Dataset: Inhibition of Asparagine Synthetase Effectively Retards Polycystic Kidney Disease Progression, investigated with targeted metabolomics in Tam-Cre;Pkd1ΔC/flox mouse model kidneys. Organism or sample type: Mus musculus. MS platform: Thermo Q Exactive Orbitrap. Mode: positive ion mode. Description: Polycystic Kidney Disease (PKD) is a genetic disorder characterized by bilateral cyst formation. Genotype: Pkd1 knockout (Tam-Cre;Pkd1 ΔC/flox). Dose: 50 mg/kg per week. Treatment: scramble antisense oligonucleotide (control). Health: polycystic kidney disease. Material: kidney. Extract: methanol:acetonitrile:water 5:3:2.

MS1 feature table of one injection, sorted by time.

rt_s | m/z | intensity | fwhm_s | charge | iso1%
228 | 102.553 | 2.7e5 | 4 | - | -
228 | 326.937 | 2.7e5 | 2 | - | -
228 | 748.528 | 2.7e5 | 5 | - | -
228 | 744.591 | 1.9e5 | 2 | - | -
228 | 153.044 | 1.9e5 | 2 | - | -
228 | 790.574 | 1.7e5 | 4 | - | -
228 | 125.986 | 1.3e6 | 3 | - | -
228 | 790.538 | 8.7e5 | 5 | - | -
228 | 95.044 | 7.8e5 | 2 | - | -
228 | 438.298 | 6.9e5 | 2 | - | -
228 | 117.026 | 6.7e5 | 2 | - | -
228 | 131.022 | 6.3e5 | 1 | - | -
228 | 117.028 | 5.9e5 | 1 | - | -
228 | 415.772 | 5.7e5 | 2 | - | -
228 | 393.740 | 4.6e5 | 3 | - | -
228 | 83.536 | 4.5e5 | 2 | - | -
228 | 96.515 | 4.3e5 | 4 | - | -
228 | 410.762 | 4.2e5 | 3 | - | -
228 | 118.017 | 4.2e5 | 2 | - | -
228 | 203.022 | 3.2e5 | 5 | - | -
228 | 746.606 | 3.2e5 | 4 | - | -
228 | 398.761 | 3.1e5 | 1 | - | -
228 | 432.763 | 3.1e5 | 3 | - | -
228 | 193.999 | 2.8e5 | 3 | - | -
228 | 313.929 | 2.7e5 | 3 | - | -
228 | 425.252 | 1.8e5 | 3 | - | -
228 | 137.037 | 1.3e6 | 2 | - | -
228 | 167.013 | 1.3e6 | 5 | - | -
228 | 168.999 | 8.1e5 | 2 | - | -
228 | 102.536 | 7.3e5 | 4 | - | -
228 | 196.994 | 6.1e5 | 2 | - | -
228 | 732.554 | 5.5e5 | 5 | - | -
228 | 150.996 | 5.3e5 | 4 | - | -
228 | 405.740 | 4.9e5 | 3 | - | -
228 | 417.750 | 4.6e5 | 3 | - | -
228 | 397.724 | 4.6e5 | 3 | - | -
228 | 437.268 | 4.6e5 | 3 | - | -
228 | 98.515 | 4.0e5 | 2 | - | -
228 | 610.371 | 3.9e5 | 1 | - | -
228 | 110.542 | 3.9e5 | 4 | - | -
228 | 150.988 | 3.2e5 | 3 | - | -
228 | 496.724 | 3.1e5 | 4 | - | -
228 | 491.713 | 2.9e5 | 4 | - | -
228 | 405.750 | 2.7e5 | 2 | - | -
228 | 98.508 | 2.1e5 | 3 | - | -
228 | 811.669 | 1.8e5 | 5 | - | -
228 | 74.032 | 1.5e5 | 2 | - | -
228 | 125.530 | 1.8e6 | 2 | - | -
228 | 105.016 | 1.6e6 | 2 | - | -
228 | 415.261 | 1.0e6 | 3 | 2 | 53
228 | 117.024 | 8.7e5 | 1 | - | -
228 | 411.740 | 8.3e5 | 3 | 2 | 46
228 | 165.983 | 6.8e5 | 2 | - | -
228 | 172.977 | 6.7e5 | 3 | - | -
228 | 166.991 | 5.8e5 | 2 | - | -
228 | 352.291 | 5.8e5 | 3 | 2 | 44
228 | 131.035 | 5.5e5 | 2 | - | -
228 | 127.972 | 5.4e5 | 2 | - | -
228 | 161.494 | 5.4e5 | 1 | - | -
228 | 96.011 | 5.3e5 | 2 | - | -
228 | 389.727 | 5.2e5 | 4 | 2 | 50
228 | 125.964 | 4.3e5 | 3 | - | -
228 | 401.738 | 4.3e5 | 2 | - | -
228 | 379.251 | 4.2e5 | 3 | - | -
228 | 411.263 | 4.0e5 | 4 | - | -
228 | 129.525 | 3.5e5 | 3 | - | -
228 | 172.991 | 3.4e5 | 2 | - | -
228 | 421.257 | 3.2e5 | 2 | - | -
228 | 402.735 | 2.7e5 | 4 | - | -
228 | 155.975 | 2.6e5 | 3 | - | -
228 | 433.799 | 2.6e5 | 2 | - | -
228 | 84.081 | 2.5e5 | 9 | - | -
228 | 117.523 | 2.5e5 | 4 | - | -
228 | 91.028 | 2.4e5 | 5 | - | -
228 | 370.355 | 2.4e5 | 4 | - | -
228 | 82.022 | 2.3e5 | 2 | - | -
229 | 178.991 | 1.2e6 | 3 | - | -
229 | 420.764 | 7.7e5 | 3 | 2 | 52
229 | 432.258 | 7.1e5 | 3 | 1 | 23
229 | 444.764 | 6.6e5 | 2 | 1 | 45
229 | 115.527 | 4.9e5 | 2 | - | -
229 | 119.515 | 4.6e5 | 3 | - | -
229 | 259.620 | 4.5e5 | 1 | 2 | 40
229 | 191.001 | 4.5e5 | 1 | - | -
229 | 791.542 | 4.0e5 | 5 | - | -
229 | 497.724 | 3.4e5 | 3 | 2 | 43
229 | 504.214 | 2.2e5 | 3 | - | -
229 | 126.030 | 2.0e5 | 3 | - | -
229 | 77.001 | 1.6e5 | 3 | - | -
229 | 99.011 | 1.5e6 | 14 | - | -
229 | 99.011 | 7.0e5 | 3 | - | -
229 | 464.314 | 6.3e5 | 2 | - | -
229 | 378.243 | 5.7e5 | 3 | 2 | 38
229 | 337.595 | 4.4e5 | 2 | - | -
229 | 705.581 | 3.8e5 | 3 | - | -
229 | 301.631 | 3.6e5 | 1 | - | -
229 | 279.647 | 3.5e5 | 1 | - | -
229 | 701.559 | 3.2e5 | 4 | - | -
229 | 401.727 | 3.1e5 | 3 | - | -
229 | 435.758 | 2.5e5 | 2 | - | -
